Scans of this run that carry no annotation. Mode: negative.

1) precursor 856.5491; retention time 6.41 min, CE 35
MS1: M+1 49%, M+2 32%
strong (>30%): 283.243 327.233 774.544 783.638 784.640
medium (5-30%): 59.014 284.248 328.234 446.305 464.312 775.547 776.556 777.555 785.649
weak (<5%): 141.017 168.038 279.233 465.315

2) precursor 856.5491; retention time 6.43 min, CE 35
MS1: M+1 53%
strong (>30%): 283.242 327.232 774.540 776.558 783.637 784.638
medium (5-30%): 59.014 279.232 281.248 328.234 446.302 464.312 466.326 775.543 777.559
weak (<5%): 168.040 783.847 785.643

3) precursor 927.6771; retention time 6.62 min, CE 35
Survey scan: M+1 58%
strong (>30%): 141.017
medium (5-30%): 59.015 142.023 771.636 772.640
weak (<5%): 116.973 119.035 141.145 248.960 773.646

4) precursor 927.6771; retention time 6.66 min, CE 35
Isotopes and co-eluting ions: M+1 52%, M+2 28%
strong (>30%): 141.016
medium (5-30%): 59.015 116.972 142.019 771.637 772.633
weak (<5%): 119.039 141.111 797.652

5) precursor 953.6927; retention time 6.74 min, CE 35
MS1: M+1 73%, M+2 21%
strong (>30%): 141.016 805.983
medium (5-30%): 59.015 797.652 798.653
weak (<5%): 141.146 142.017 158.975 799.665 806.993

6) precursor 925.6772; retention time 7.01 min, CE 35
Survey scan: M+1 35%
strong (>30%): 141.017
medium (5-30%): 59.014 112.985 119.037 142.020 783.650
weak (<5%): 60.019 116.973 141.112 141.142 805.637

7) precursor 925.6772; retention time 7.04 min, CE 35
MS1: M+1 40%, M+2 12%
strong (>30%): 119.036 141.017
medium (5-30%): 59.015 112.986 116.974 142.021 783.654
weak (<5%): 60.019 113.992 118.969 141.111 141.148 143.023 784.661

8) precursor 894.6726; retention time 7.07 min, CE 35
strong (>30%): 112.985
medium (5-30%): 68.996 89.026
weak (<5%): 113.070 113.988 141.017

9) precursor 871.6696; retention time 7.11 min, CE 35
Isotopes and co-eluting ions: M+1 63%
strong (>30%): 61.989 89.024
medium (5-30%): 381.006 797.650 798.657 799.658 800.648 811.672
weak (<5%): 59.014 62.054 71.013 119.031 141.015 168.037 217.006 299.005 649.608 799.752

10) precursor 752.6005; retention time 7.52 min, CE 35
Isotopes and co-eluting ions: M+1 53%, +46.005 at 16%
strong (>30%): 112.985
medium (5-30%): 68.996 89.024
weak (<5%): 59.013 113.072 113.103 141.018

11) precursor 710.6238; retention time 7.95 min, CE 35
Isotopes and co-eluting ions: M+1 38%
strong (>30%): 61.989 89.025
medium (5-30%): 141.017 217.002 396.380 408.381 652.616 653.634
weak (<5%): 59.015 62.045 62.987 89.101 220.995 299.003 367.374 410.399 422.393 650.623

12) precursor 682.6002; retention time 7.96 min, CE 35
strong (>30%): 61.989 622.603
medium (5-30%): 59.014 62.054 141.018 216.999 238.224 339.341 364.354 365.365 366.367 383.352 438.379 590.571 592.595 623.608 624.610
weak (<5%): 61.017

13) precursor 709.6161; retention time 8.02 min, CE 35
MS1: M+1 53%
strong (>30%): 61.989 217.001
medium (5-30%): 62.047 89.024 218.003 299.005 652.628
weak (<5%): 59.011 83.052 141.016 217.094 219.005 219.977 220.994 300.006 382.993 383.114 649.623

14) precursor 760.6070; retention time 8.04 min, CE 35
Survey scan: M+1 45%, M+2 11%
strong (>30%): 68.996 112.986
weak (<5%): 59.014 61.991 113.074 113.099 113.993 141.013 217.004 334.979 350.950 374.996 740.592

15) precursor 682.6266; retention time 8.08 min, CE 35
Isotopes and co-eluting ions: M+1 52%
strong (>30%): 59.014 364.358 622.614 623.618
medium (5-30%): 61.989 141.017 239.236 321.311 336.338 339.329 365.359 380.349 574.590 575.590 590.590 591.593 624.615
weak (<5%): 621.598

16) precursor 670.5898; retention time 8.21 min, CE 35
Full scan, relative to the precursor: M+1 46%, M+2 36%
strong (>30%): 126.999 141.015
medium (5-30%): 59.013 98.955 116.969 141.061 142.018 176.989 192.960 194.982 203.006 216.999 235.972 258.991 325.991 357.014 403.930 418.405

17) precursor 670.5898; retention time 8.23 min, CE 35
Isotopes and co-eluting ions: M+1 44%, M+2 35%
strong (>30%): 59.013 118.969 141.018 192.958 217.004 343.973 443.477 443.655 545.021 629.314
medium (5-30%): 112.992 116.972 176.986 217.048 237.022 298.999 344.983 443.701

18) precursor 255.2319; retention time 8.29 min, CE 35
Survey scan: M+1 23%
strong (>30%): 61.991 119.035 141.017 217.001
medium (5-30%): 65.014 71.020 72.052 78.954 89.027 90.009 96.958 136.938 142.015 142.033 149.069 158.980 159.942 237.227

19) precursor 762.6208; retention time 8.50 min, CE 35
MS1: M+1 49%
strong (>30%): 112.986
medium (5-30%): 68.996
weak (<5%): 113.072 113.102 113.991 141.014

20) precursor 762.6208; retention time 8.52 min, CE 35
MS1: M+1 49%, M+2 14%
strong (>30%): 68.996 112.985
weak (<5%): 113.066 113.988 115.038 141.017

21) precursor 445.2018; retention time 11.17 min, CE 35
strong (>30%): 59.015
medium (5-30%): 61.988 116.974 118.968 119.037 141.018 149.003 201.026 202.987 203.020 217.005 281.247 283.265 355.165 385.185
weak (<5%): 59.077 60.016 158.978

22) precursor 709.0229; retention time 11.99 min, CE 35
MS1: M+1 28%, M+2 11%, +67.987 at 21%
strong (>30%): 217.003 299.006
medium (5-30%): 141.017 218.007 300.005
weak (<5%): 59.015 112.984 118.970 217.125 217.161 219.977 381.006

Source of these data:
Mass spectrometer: Agilent 6530 QTOF
Run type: pooled QC
Method: lipidomics, negative mode, reversed phase C18, Agilent 6530 QTOF
Sample: chromatography: Reversed phase; Agilent ZORBAX Eclipse Plus C18 (50 x 2.1mm,1.8um); material: Blood (serum); sample source: Serum
Dataset: A multi-omic census reveals obesity-associated microRNA miR-let-7 as novel instigator of adipose mitochondrial dysfunction and of intergenerational metabolic decline.
Repository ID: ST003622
